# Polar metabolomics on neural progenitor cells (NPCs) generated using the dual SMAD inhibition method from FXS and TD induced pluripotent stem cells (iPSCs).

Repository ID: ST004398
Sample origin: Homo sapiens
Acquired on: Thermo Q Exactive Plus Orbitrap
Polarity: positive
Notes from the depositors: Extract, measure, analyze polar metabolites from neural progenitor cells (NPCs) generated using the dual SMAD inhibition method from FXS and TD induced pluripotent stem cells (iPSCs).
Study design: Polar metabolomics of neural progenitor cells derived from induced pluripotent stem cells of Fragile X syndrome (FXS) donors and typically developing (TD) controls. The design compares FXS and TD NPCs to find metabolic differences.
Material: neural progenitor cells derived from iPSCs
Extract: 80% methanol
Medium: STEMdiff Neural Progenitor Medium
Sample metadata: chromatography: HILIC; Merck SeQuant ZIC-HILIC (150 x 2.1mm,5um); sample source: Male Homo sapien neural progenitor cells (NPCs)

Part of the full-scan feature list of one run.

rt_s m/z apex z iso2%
428 89.035 1.6e5 - -
428 193.095 1.5e5 - -
428 128.107 1.3e5 - -
428 180.102 8.7e4 - -
428 385.003 8.7e4 - -
428 177.051 8.5e4 - -
428 83.086 8.4e4 - -
428 307.026 6.9e4 - -
428 214.253 6.1e4 - -
428 329.008 5.5e4 - -
428 377.229 5.5e4 - -
428 225.196 4.7e4 - -
428 141.091 4.3e4 - -
428 160.133 4.3e4 - -
428 209.154 4.1e4 - -
429 165.051 1.9e5 - -
429 230.027 1.3e5 - -
429 249.108 9.3e4 - -
429 155.081 7.0e4 - -
429 105.045 6.5e4 - -
429 176.092 6.3e4 - -
429 186.008 6.3e4 - -
429 202.990 5.4e4 - -
429 407.110 4.3e4 - -
429 174.112 3.9e4 - -
430 244.129 3.5e5 - -
430 198.089 1.9e5 - -
430 146.135 1.8e5 - -
430 232.043 1.6e5 - -
430 243.109 1.1e5 - -
430 362.101 8.9e4 - -
430 223.154 7.5e4 - -
430 384.083 7.1e4 - -
430 120.102 6.9e4 - -
430 214.032 6.3e4 - -
430 156.102 6.0e4 - -
430 150.103 4.7e4 - -
432 385.129 5.2e5 1 -
432 274.187 2.0e5 - -
432 332.331 7.8e4 - -
432 365.207 7.0e4 - -
432 143.154 6.7e4 - -
432 158.118 6.5e4 - -
432 205.086 5.2e4 - -
432 198.112 5.0e4 - -
432 132.077 5.0e4 - -
432 708.510 4.7e4 - -
432 120.056 3.8e4 - -
433 181.008 3.7e5 - -
433 407.269 2.8e5 - -
433 314.084 1.7e5 - -
433 141.051 1.7e5 - -
433 97.992 1.5e5 - -
433 406.985 8.2e4 - -
433 180.138 7.1e4 - -
433 150.027 6.2e4 - -
433 183.149 5.5e4 - -
433 140.107 4.1e4 - -
435 213.123 3.3e5 - -
435 274.092 2.0e5 - -
435 203.223 1.2e5 - -
435 170.118 5.7e4 - -
435 256.092 5.3e4 - -
435 190.050 5.3e4 - -
435 133.105 5.3e4 - -
435 224.058 4.2e4 - -
436 101.017 6.6e5 - -
436 188.035 3.1e5 - -
436 416.373 1.0e5 - -
436 340.099 1.0e5 - -
436 204.098 8.6e4 - -
436 448.290 6.6e4 - -
436 199.170 5.6e4 - -
436 148.020 4.7e4 - -
436 149.074 4.0e4 - -
436 169.097 3.8e4 - -
438 284.197 2.7e5 - -
438 256.979 9.2e4 - -
438 245.113 6.5e4 - -
438 389.214 5.7e4 - -
438 211.133 4.6e4 - -
439 104.107 5.7e5 - -
439 202.071 3.6e5 - -
439 339.264 2.1e5 - -
439 279.118 2.1e5 - -
439 169.134 1.5e5 - -
439 402.094 1.3e5 - -
439 224.113 8.4e4 - -
439 143.118 6.8e4 - -
439 123.092 5.9e4 - -
439 126.092 5.9e4 - -
439 760.584 5.7e4 - -
439 312.167 4.7e4 - -
440 215.154 2.0e5 - -
440 245.136 1.6e5 - -
440 213.016 1.5e5 - -
440 347.017 1.2e5 - -
440 285.013 1.2e5 - -
440 99.092 1.2e5 - -
440 227.102 8.1e4 - -
440 112.095 7.0e4 - -
440 330.073 5.9e4 - -
440 185.128 5.8e4 - -
440 147.055 4.0e4 - -
440 170.129 3.8e4 - -
442 291.021 4.7e5 - -
442 203.103 3.3e5 - -
442 380.112 2.7e5 - -
442 325.035 2.1e5 - -
442 425.170 1.3e5 - -
442 277.089 1.2e5 - -
442 306.995 1.0e5 - -
442 267.173 8.7e4 - -
442 246.181 8.4e4 - -
442 277.083 7.7e4 - -
442 373.013 7.5e4 - -
442 153.077 5.1e4 - -
443 143.045 5.0e5 - -
443 292.115 4.0e5 - -
443 173.021 3.4e5 - -
443 406.132 2.2e5 - -
443 97.040 2.1e5 - -
443 429.208 1.7e5 - -
443 284.164 1.5e5 - -
443 253.103 1.4e5 - -
443 300.165 1.3e5 - -
443 235.092 1.3e5 - -
443 140.011 1.1e5 - -
443 362.211 9.0e4 - -
443 348.980 8.4e4 - -
443 259.092 6.7e4 - -
443 252.144 6.0e4 - -
443 211.097 4.7e4 - -
445 98.985 4.4e5 - -
445 117.066 2.7e5 - -
445 204.087 2.1e5 - -
445 384.150 1.8e5 - -
445 418.209 1.6e5 - -
445 387.019 1.3e5 - -
445 241.032 1.3e5 - -
445 263.074 1.3e5 - -
445 222.097 1.2e5 - -
445 189.094 1.0e5 - -
445 395.133 7.6e4 - -
445 234.185 7.6e4 - -
445 333.021 7.1e4 - -
445 366.139 6.9e4 - -
445 164.082 6.6e4 - -
445 146.027 6.5e4 - -
445 472.240 6.2e4 - -
445 94.066 5.6e4 - -
445 189.087 4.9e4 - -
446 107.061 4.9e5 - -
446 168.077 3.4e5 - -
446 254.069 3.2e5 - -
446 331.121 2.7e5 - -
446 410.095 2.1e5 - -
446 258.045 2.0e5 - -
446 115.087 1.9e5 - -
446 373.151 1.9e5 - -
446 308.046 1.8e5 - -
446 214.099 1.5e5 - -
446 228.144 1.2e5 - -
446 374.155 1.2e5 - -
446 147.076 1.1e5 - -
446 260.124 1.0e5 - -
446 351.031 9.9e4 - -
446 164.093 7.2e4 - -
446 126.895 6.8e4 - -
446 121.076 6.5e4 - -
446 186.160 6.1e4 - -
446 124.898 5.6e4 - -
446 163.054 5.2e4 - -
446 140.126 4.5e4 - -
446 172.146 4.3e4 - -
448 303.090 5.2e5 - -
448 147.065 4.9e5 - -
448 111.044 4.7e5 - -
448 267.137 4.6e5 - -
448 286.064 4.4e5 - -
448 251.039 4.0e5 - -
448 83.050 3.5e5 - -
448 382.064 2.9e5 - -
448 209.083 2.1e5 - -
448 82.945 1.9e5 - -
448 226.109 1.8e5 - -
448 233.028 1.6e5 - -
448 99.044 1.6e5 - -
448 200.113 1.6e5 - -
448 330.129 1.4e5 - -
448 408.060 1.3e5 - -
448 96.922 1.3e5 - -
448 76.040 1.2e5 - -
448 220.064 1.2e5 - -
448 212.103 1.1e5 - -
448 250.042 9.5e4 - -
448 188.018 9.0e4 - -
448 390.177 8.4e4 - -
448 381.067 7.9e4 - -
448 289.049 7.7e4 - -
448 101.060 7.5e4 - -
448 239.128 6.9e4 - -
448 383.217 6.5e4 - -
448 159.149 6.2e4 - -
448 471.292 4.7e4 - -
449 262.128 4.9e5 - -
449 80.948 4.7e5 - -
449 311.091 1.8e5 - -
449 447.172 1.3e5 - -
449 329.016 9.9e4 - -
449 198.965 9.8e4 - -
449 164.930 9.4e4 - -
449 123.044 6.6e4 - -
449 203.007 5.3e4 - -
449 365.037 4.3e4 - -
450 236.150 3.8e5 2 -
450 313.983 2.8e5 - -
450 391.960 1.6e5 - -
450 81.034 1.2e5 - -
450 269.049 1.2e5 - -
450 264.108 1.0e5 - -
450 330.083 9.6e4 - -
450 173.062 9.3e4 - -
450 312.987 8.2e4 - -
450 200.962 8.0e4 - -
450 144.029 7.8e4 - -
450 251.070 7.7e4 - -
450 163.071 6.0e4 - -
450 350.101 5.8e4 - -
450 294.782 4.6e4 - -
452 230.186 2.6e5 - -
452 192.087 9.9e4 - -
452 188.092 9.6e4 - -
452 176.962 6.0e4 - -
452 210.097 4.9e4 - -
452 209.154 3.8e4 - -
453 219.098 3.8e5 - -
453 217.894 7.6e4 - -
453 89.060 6.0e4 - -
453 168.123 5.2e4 - -
453 275.853 4.8e4 - -
455 241.129 3.3e5 - -
455 174.087 3.3e5 - -
455 198.011 1.8e5 - -
455 275.135 1.1e5 - -
455 178.061 9.7e4 - -
455 200.008 7.1e4 - -
455 170.118 5.3e4 - -
456 120.080 1.3e5 - -
456 230.113 8.4e4 - -
456 216.087 7.3e4 - -
456 170.081 5.3e4 - -
456 248.113 4.8e4 - -
456 379.171 4.8e4 - -
458 223.075 5.2e5 - -
458 344.041 1.0e5 - -
458 179.068 9.1e4 - -
458 347.953 6.6e4 - -
458 337.160 5.2e4 - -
458 248.137 5.1e4 - -
458 186.113 4.2e4 - -
459 499.057 6.0e5 - -
459 448.051 5.1e5 - -
459 177.044 5.1e5 - -
459 179.041 5.0e5 - -
459 497.060 5.0e5 - -
459 142.050 4.8e5 - -
459 342.044 4.3e5 - -
459 391.053 3.9e5 - -
459 283.050 3.5e5 - -
459 442.059 2.9e5 - -
459 401.159 2.3e5 - -
459 503.051 2.1e5 - -
459 395.047 2.1e5 - -
459 156.984 2.0e5 - -
459 450.048 1.9e5 - -
459 707.076 1.8e5 - -
459 234.097 1.7e5 - -
459 389.056 1.7e5 - -
459 181.038 1.7e5 - -
459 495.062 1.3e5 - -
459 360.140 1.2e5 - -
459 474.104 1.1e5 - -
459 554.057 9.8e4 - -
459 605.063 9.7e4 - -
459 79.229 8.1e4 - -
459 79.007 6.7e4 - -
459 79.451 6.6e4 - -
459 397.044 6.4e4 - -
459 452.045 5.9e4 - -
459 108.045 5.8e4 - -
459 256.081 4.3e4 - -
460 336.053 6.8e5 - -
460 285.047 5.4e5 - -
460 501.054 4.2e5 - -
460 393.050 3.5e5 - -
460 287.044 3.3e5 - -
460 346.124 1.7e5 - -
460 187.060 1.5e5 - -
460 289.041 1.0e5 - -
460 658.066 9.7e4 - -
460 660.064 9.3e4 - -
460 552.060 9.0e4 - -
460 607.060 8.9e4 - -
460 662.061 7.9e4 - -
460 201.160 6.6e4 - -
460 180.138 6.5e4 - -
460 118.069 6.5e4 - -
460 233.113 6.4e4 - -
460 550.063 5.7e4 - -
460 123.081 4.5e4 - -
462 85.029 3.9e5 - -
462 223.081 3.3e5 - -
462 258.118 1.7e5 - -
462 231.098 1.5e5 - -
462 194.010 1.4e5 - -
462 379.052 1.3e5 - -
462 169.050 1.3e5 - -
462 196.007 1.2e5 - -
462 347.094 8.9e4 - -
462 152.983 8.3e4 - -
462 171.076 6.8e4 - -
462 156.029 5.8e4 - -
463 144.066 6.4e5 - -
463 380.048 6.0e5 - -
463 174.040 6.0e5 - -
463 97.029 5.6e5 - -
463 162.076 5.4e5 - -
463 386.146 5.3e5 - -
463 330.102 4.1e5 - -
463 191.103 3.5e5 - -
463 250.086 3.3e5 - -
463 148.060 2.6e5 - -
463 190.035 2.6e5 - -
463 225.072 2.6e5 - -
463 145.050 2.2e5 - -
463 127.039 2.2e5 - -
463 208.045 1.9e5 - -
463 194.066 1.8e5 - -
463 295.096 1.7e5 - -
463 109.029 1.5e5 - -
463 120.060 1.4e5 - -
463 385.150 1.4e5 - -
463 212.165 1.0e5 - -
463 163.060 1.0e5 - -
463 247.129 9.3e4 - -
463 309.094 8.5e4 - -
463 158.981 8.0e4 - -
463 190.082 6.9e4 - -
463 215.897 5.9e4 - -
463 187.108 5.3e4 - -
465 414.177 3.0e5 - -
465 222.035 2.9e5 - -
465 323.000 2.9e5 - -
465 244.079 2.0e5 - -
465 364.063 1.5e5 - -
465 355.171 1.5e5 - -
465 366.132 1.5e5 - -
465 349.117 1.5e5 - -
465 182.033 1.3e5 - -
465 286.149 1.3e5 - -
465 592.300 1.2e5 2 -
465 330.139 1.2e5 - -
465 408.079 1.1e5 - -
465 142.948 9.5e4 - -
465 352.117 7.9e4 - -
465 215.094 7.8e4 - -
465 202.108 7.5e4 - -
465 148.043 6.9e4 - -
465 313.176 6.0e4 - -
465 152.071 5.9e4 - -
466 107.061 4.5e5 - -
466 495.076 3.5e5 - -
466 73.077 3.4e5 - -
466 148.097 3.0e5 - -
466 401.214 2.7e5 - -
466 306.030 2.4e5 - -
466 212.064 2.3e5 - -
466 98.060 2.2e5 - -
466 286.140 1.9e5 - -
466 260.172 1.7e5 - -
466 328.114 1.5e5 - -
466 339.264 1.5e5 - -
466 172.097 1.2e5 - -
466 308.114 1.1e5 - -
466 141.066 9.2e4 - -
466 95.086 7.8e4 - -
466 223.119 7.7e4 - -
466 304.300 7.2e4 - -
466 156.102 7.0e4 - -
466 141.006 6.5e4 - -
468 332.095 4.9e5 - -
468 89.108 4.9e5 - -
468 250.051 4.6e5 - -
468 390.105 2.7e5 - -
468 375.198 2.6e5 - -
468 261.088 2.3e5 - -
468 84.081 2.2e5 - -
468 284.197 2.1e5 - -
468 195.088 2.0e5 - -
